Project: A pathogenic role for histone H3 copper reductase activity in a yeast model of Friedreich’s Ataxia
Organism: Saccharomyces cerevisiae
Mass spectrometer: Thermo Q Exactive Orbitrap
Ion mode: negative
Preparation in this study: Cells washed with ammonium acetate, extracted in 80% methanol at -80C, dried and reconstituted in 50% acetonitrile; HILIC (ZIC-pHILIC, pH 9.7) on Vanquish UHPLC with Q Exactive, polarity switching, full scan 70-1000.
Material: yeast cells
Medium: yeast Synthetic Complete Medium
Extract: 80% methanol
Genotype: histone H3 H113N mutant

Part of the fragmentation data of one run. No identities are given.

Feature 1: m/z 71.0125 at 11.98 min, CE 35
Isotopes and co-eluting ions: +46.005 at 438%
65.041 7
71.013 100

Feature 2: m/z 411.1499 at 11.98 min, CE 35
78.958 50
96.968 2
136.949 8
145.097 2
247.034 75
265.044 100
283.055 3
393.139 9

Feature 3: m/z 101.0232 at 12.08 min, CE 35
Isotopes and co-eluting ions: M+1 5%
57.033 6
59.013 23
59.024 7
59.049 2
60.008 20
72.008 97
74.023 100

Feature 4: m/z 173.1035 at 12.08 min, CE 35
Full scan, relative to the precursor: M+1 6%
131.081 100
132.085 3
156.077 3
173.104 6

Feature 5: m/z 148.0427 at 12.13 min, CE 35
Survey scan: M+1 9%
110.131 96
119.113 93
121.040 97
141.867 88
145.832 100

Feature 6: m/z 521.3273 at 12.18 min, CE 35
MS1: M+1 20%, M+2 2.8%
131.081 29
156.077 3
173.103 100

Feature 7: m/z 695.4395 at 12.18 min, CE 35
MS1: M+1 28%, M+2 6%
131.081 11
173.103 100

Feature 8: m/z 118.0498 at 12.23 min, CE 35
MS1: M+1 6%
72.008 90
72.044 3
74.023 100
118.050 43

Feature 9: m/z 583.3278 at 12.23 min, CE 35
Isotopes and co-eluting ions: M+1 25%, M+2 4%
131.081 12
173.103 100

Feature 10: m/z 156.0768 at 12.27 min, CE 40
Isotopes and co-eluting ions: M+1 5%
51.036 2
67.029 4
72.008 3
97.028 3
110.071 8
112.087 8
114.055 100
115.058 4
156.077 69

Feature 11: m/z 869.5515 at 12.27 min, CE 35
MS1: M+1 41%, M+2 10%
131.081 6
173.103 100

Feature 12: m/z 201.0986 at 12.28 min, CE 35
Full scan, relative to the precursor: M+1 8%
69.008 100
112.087 2
114.055 9
115.087 3
131.081 36
140.082 4
156.077 43
159.077 11
173.103 4
184.072 7
201.098 5

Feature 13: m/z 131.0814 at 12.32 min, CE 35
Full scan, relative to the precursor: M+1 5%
83.060 2
85.076 1
88.039 1
97.892 1
113.071 1
114.018 1
131.081 100

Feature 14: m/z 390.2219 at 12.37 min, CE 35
131.081 43
156.077 4
173.103 100

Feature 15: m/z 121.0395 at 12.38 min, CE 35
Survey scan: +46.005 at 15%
60.007 6
66.034 6
71.013 11
93.033 20
94.028 42
94.992 21
121.039 100

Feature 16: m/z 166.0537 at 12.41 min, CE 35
68.994 12
79.956 36
80.964 3
122.032 1
166.053 100

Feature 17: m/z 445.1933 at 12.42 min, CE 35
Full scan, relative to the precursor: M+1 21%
78.958 7
96.968 100
173.103 4

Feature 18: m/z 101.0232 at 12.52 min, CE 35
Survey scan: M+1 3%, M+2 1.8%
57.033 8
59.013 31
59.024 10
60.008 21
72.008 96
74.023 100

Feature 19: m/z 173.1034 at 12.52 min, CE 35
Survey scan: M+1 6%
131.081 100
132.085 3
156.077 3
173.103 5

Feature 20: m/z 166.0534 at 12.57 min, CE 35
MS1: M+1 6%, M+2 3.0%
68.013 21
71.012 28
78.958 27
81.952 100
82.029 34
97.040 19
103.907 21
125.071 43
140.071 25

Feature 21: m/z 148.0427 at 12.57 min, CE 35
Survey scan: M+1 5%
52.517 44
65.997 50
91.265 100
93.045 71
117.368 55
122.024 59
139.671 47

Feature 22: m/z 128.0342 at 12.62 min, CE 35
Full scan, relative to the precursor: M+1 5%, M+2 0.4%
58.992 1
82.029 3
84.044 1
128.034 100

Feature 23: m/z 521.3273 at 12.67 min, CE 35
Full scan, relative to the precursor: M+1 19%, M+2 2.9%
131.081 29
156.077 3
173.103 100

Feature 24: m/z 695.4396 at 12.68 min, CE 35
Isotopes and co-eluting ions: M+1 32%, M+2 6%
131.081 11
173.103 100

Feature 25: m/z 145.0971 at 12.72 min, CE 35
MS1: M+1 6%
97.076 1
101.071 1
102.055 6
127.050 1
128.034 4
145.097 100

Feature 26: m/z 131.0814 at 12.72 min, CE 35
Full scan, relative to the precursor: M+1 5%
70.028 3
71.013 5
71.024 1
72.008 3
73.028 2
87.044 4
88.039 47
95.024 2
113.034 8
114.019 12
115.003 12
131.081 100

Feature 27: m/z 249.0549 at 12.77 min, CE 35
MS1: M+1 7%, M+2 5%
84.044 3
86.024 11
120.011 8
127.050 4
127.087 26
128.034 100
137.023 3
153.066 6
171.077 39

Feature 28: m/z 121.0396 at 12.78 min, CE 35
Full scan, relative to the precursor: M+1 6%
66.034 6
71.013 14
93.034 21
94.029 41
94.992 41
121.040 100

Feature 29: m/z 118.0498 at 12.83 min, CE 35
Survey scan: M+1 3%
72.008 93
74.023 100
78.958 2
100.925 2
118.050 48

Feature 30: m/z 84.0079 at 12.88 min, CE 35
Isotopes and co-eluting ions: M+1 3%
72.564 60
84.008 100

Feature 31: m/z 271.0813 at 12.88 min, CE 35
78.958 20
96.968 100
193.059 4

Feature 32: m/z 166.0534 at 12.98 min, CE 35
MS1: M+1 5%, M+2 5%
66.997 15
73.047 12
76.930 14
76.934 12
76.971 14
78.958 20
81.952 100
81.960 17
85.917 12
96.968 20
124.075 15
154.186 17

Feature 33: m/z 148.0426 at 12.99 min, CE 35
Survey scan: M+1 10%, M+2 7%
87.679 84
133.013 100

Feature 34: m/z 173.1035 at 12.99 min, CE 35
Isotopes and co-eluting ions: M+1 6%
131.081 100
132.085 4
156.077 4
173.104 6

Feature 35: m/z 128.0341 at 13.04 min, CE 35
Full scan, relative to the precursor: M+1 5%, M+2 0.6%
82.029 3
84.044 1
128.034 100

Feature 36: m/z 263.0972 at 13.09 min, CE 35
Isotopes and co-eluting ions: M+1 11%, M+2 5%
147.067 100
233.087 2

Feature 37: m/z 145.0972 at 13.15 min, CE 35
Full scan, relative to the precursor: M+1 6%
74.023 1
84.044 1
97.076 1
99.092 1
101.071 2
102.055 9
127.050 1
128.034 6
145.097 100

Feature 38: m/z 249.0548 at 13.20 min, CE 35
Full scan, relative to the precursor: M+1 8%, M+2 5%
84.045 3
86.024 12
109.076 3
120.012 8
127.051 3
127.087 24
128.034 100
137.024 4
153.066 7
171.077 44

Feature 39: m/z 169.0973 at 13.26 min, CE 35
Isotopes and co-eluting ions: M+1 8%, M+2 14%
59.012 4
71.013 8
78.958 5
97.947 4
125.071 8
125.096 9
127.049 6
128.035 10
169.097 100

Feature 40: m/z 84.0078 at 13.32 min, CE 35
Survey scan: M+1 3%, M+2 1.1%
57.033 56
84.008 100

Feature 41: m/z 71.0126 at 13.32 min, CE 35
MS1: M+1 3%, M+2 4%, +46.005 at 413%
50.430 6
53.452 6
56.960 6
57.671 6
59.046 6
61.318 7
61.360 7
62.107 7
63.848 6
63.895 7
67.293 6
67.358 6
68.871 6
71.013 100

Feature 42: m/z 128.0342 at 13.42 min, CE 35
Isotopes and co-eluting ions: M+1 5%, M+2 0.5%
82.028 3
84.044 1
128.034 100

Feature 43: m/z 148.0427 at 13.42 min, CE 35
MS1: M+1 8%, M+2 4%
50.271 59
52.696 64
55.611 90
62.382 72
86.785 89
110.743 75
119.304 79
121.029 100
131.514 86

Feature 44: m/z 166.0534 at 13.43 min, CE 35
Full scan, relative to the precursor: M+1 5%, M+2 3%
75.936 12
78.957 14
81.952 100
81.960 18
96.968 15
97.947 10
100.039 13
118.920 11
124.075 15
128.132 11

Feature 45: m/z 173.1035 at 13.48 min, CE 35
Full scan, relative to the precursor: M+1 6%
131.081 100
132.085 3
156.077 4
173.104 6

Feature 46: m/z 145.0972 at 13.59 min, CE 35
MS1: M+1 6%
56.995 1
74.023 2
84.044 1
99.091 1
101.071 3
102.055 13
127.050 2
128.034 8
145.097 100

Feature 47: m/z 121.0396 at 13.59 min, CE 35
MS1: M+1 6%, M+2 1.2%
66.034 7
71.013 16
93.033 24
94.028 40
94.992 81
121.040 100

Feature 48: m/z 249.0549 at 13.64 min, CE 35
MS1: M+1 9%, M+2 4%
84.044 3
86.023 12
93.033 2
109.076 2
120.011 9
127.050 4
127.086 24
128.034 100
137.023 4
153.066 6
171.077 44

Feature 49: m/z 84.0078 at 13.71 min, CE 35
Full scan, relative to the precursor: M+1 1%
50.510 70
57.759 83
65.591 100
70.799 95
77.316 86

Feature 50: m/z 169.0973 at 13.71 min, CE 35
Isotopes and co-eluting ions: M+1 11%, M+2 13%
58.028 5
71.013 7
78.958 6
96.968 6
98.023 8
125.060 6
125.096 6
126.054 5
128.034 7
142.122 5
169.097 100

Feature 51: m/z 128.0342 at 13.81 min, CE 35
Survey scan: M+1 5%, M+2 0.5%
58.993 1
68.994 1
82.028 2
84.044 1
128.034 100

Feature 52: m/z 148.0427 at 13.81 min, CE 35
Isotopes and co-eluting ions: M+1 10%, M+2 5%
74.993 100
85.936 58
129.848 68
132.881 77
134.899 64

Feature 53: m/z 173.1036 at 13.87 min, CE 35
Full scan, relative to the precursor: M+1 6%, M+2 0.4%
131.081 100
132.085 3
154.946 3
154.959 3
156.077 4
173.104 5

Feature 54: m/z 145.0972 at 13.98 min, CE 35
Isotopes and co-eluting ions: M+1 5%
56.994 2
74.023 2
78.958 1
83.049 1
84.044 1
101.060 1
101.071 5
102.055 15
109.040 1
127.050 2
128.034 10
145.097 100

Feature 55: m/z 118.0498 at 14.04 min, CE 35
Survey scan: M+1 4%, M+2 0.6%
72.008 87
74.023 100
78.958 8
100.925 4
118.050 45

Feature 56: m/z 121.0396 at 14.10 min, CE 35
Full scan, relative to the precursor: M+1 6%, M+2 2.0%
51.964 6
66.034 7
71.012 6
93.033 15
93.044 7
94.029 33
94.992 100
121.039 72

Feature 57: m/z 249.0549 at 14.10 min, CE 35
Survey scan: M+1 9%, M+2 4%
84.044 3
86.023 12
88.039 2
93.033 4
120.011 8
127.050 4
127.087 19
128.034 100
137.023 3
153.066 6
171.077 45

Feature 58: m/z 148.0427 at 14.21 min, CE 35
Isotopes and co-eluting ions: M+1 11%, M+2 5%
74.992 100
121.028 83
123.030 81

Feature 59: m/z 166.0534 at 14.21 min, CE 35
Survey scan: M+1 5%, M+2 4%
78.014 14
81.006 11
81.952 100
81.960 15
100.040 15

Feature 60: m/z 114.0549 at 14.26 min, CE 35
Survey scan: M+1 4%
59.013 1
66.034 2
68.994 1
69.998 1
70.028 1
71.013 6
86.023 1
87.044 1
97.930 1
112.039 1
114.055 100

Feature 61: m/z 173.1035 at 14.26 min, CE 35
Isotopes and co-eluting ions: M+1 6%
131.081 100
132.085 3
154.946 7
154.959 6
156.077 3
173.104 5

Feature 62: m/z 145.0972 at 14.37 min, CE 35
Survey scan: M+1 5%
56.995 2
74.024 2
78.958 1
84.044 2
100.985 1
101.060 1
101.071 6
102.055 17
109.039 1
125.035 1
127.050 3
128.034 11
145.097 100

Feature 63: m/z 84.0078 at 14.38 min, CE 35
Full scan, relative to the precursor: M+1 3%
50.504 97
51.140 80
54.125 86
58.497 97
63.786 81
66.606 98
70.918 93
84.008 100

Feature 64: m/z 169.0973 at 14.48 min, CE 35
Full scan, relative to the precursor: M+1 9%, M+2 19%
59.013 6
71.013 6
71.027 4
98.023 5
98.060 6
125.071 6
125.097 5
127.051 7
128.035 9
142.124 6
145.874 5
153.043 5
169.097 100

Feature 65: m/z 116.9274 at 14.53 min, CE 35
60.992 2
71.012 1
72.008 3
72.968 1
73.028 19
74.023 3
99.007 2
99.925 16
100.925 1
116.927 100

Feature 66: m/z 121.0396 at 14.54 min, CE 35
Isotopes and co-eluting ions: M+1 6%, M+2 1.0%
55.979 5
66.034 7
71.013 8
89.023 10
93.033 19
94.029 34
94.992 100
116.902 7
121.040 84

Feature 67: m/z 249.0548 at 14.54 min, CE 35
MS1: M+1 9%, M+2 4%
84.044 5
86.024 12
90.011 2
93.033 4
109.076 3
120.011 10
127.051 2
127.087 25
128.034 100
128.072 2
137.023 6
145.091 2
153.066 5
171.077 44

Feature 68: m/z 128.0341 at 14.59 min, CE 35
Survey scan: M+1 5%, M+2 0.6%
58.992 1
82.029 3
84.044 1
128.034 100

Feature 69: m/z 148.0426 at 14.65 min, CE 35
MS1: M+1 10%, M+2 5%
51.108 37
74.993 100
84.067 51
113.105 52

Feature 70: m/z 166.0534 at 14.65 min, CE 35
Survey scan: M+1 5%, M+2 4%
68.994 4
79.956 31
80.964 3
122.966 1
140.977 1
166.053 100

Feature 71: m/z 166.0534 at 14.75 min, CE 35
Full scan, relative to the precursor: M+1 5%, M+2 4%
51.904 12
54.061 11
54.972 11
68.994 13
81.952 100
100.038 16
109.040 14
117.060 13
123.976 13
125.071 18

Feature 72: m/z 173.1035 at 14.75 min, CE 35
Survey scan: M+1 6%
131.081 100
132.085 2
154.946 16
154.959 11
156.077 3
173.105 6

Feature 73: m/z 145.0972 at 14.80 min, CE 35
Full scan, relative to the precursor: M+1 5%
56.995 4
74.023 3
78.958 1
83.049 1
84.044 2
100.984 1
101.060 1
101.071 7
102.055 25
109.039 1
125.035 1
127.050 4
128.034 16
145.097 100

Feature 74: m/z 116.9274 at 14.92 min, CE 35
60.992 2
72.008 3
72.968 1
73.028 17
74.023 3
99.008 2
99.925 14
100.925 1
116.927 100

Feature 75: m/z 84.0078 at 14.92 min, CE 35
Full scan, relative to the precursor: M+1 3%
53.450 93
56.461 87
56.909 90
65.509 100

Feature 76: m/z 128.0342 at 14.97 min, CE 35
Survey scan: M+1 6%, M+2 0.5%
58.993 1
68.994 1
82.029 3
84.044 1
128.034 100

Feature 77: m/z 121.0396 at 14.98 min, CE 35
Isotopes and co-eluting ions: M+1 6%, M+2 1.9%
71.013 8
93.033 12
94.029 24
94.992 100
121.040 63

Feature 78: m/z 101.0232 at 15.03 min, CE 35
56.995 100
57.033 6
59.013 4
60.992 53
71.013 6
73.028 6
99.042 3
101.023 21

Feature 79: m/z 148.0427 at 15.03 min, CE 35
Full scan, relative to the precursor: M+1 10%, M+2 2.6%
74.626 79
77.610 90
122.896 100
142.341 83

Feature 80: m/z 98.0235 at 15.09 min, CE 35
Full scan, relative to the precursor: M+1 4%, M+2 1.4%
60.992 1
68.994 1
70.029 4
98.023 100

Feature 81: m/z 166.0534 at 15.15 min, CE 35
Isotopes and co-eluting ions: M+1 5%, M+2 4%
68.994 15
78.096 16
78.958 15
81.952 100
100.039 25

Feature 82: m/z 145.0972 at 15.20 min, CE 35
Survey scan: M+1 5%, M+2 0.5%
56.995 8
60.992 1
74.023 3
83.049 1
84.044 2
100.984 2
101.060 1
101.071 8
102.055 20
109.040 1
125.034 1
127.050 4
128.034 14
145.097 100

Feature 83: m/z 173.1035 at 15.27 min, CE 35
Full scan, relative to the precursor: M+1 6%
131.081 100
132.085 4
154.946 30
154.959 13
155.946 3
156.077 4
173.104 5

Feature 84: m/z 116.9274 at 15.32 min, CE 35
60.992 4
71.013 1
72.008 3
72.968 1
73.028 18
74.024 3
99.007 2
99.925 15
100.925 1
116.927 100

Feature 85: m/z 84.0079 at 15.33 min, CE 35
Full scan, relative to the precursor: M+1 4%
57.033 100
66.186 85
80.108 84

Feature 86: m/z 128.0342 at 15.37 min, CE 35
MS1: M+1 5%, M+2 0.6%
58.992 1
82.029 4
84.044 1
128.034 100

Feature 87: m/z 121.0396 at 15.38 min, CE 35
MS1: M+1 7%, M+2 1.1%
71.013 7
79.956 4
93.033 12
93.045 5
94.029 19
94.992 100
103.870 4
121.040 44

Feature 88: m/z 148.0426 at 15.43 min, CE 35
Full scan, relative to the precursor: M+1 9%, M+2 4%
65.097 79
65.997 83
69.925 87
74.992 99
91.120 100
124.041 89

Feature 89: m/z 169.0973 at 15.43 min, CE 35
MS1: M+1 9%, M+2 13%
58.029 5
71.013 10
82.028 4
109.040 5
125.071 6
127.050 5
128.034 7
169.097 100

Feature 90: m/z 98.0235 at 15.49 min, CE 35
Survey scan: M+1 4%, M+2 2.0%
68.994 1
70.029 3
98.023 100

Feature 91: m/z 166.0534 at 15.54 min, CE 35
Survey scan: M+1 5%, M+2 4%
56.995 1
60.992 2
68.994 6
79.956 33
80.964 2
122.966 5
140.977 4
166.053 100
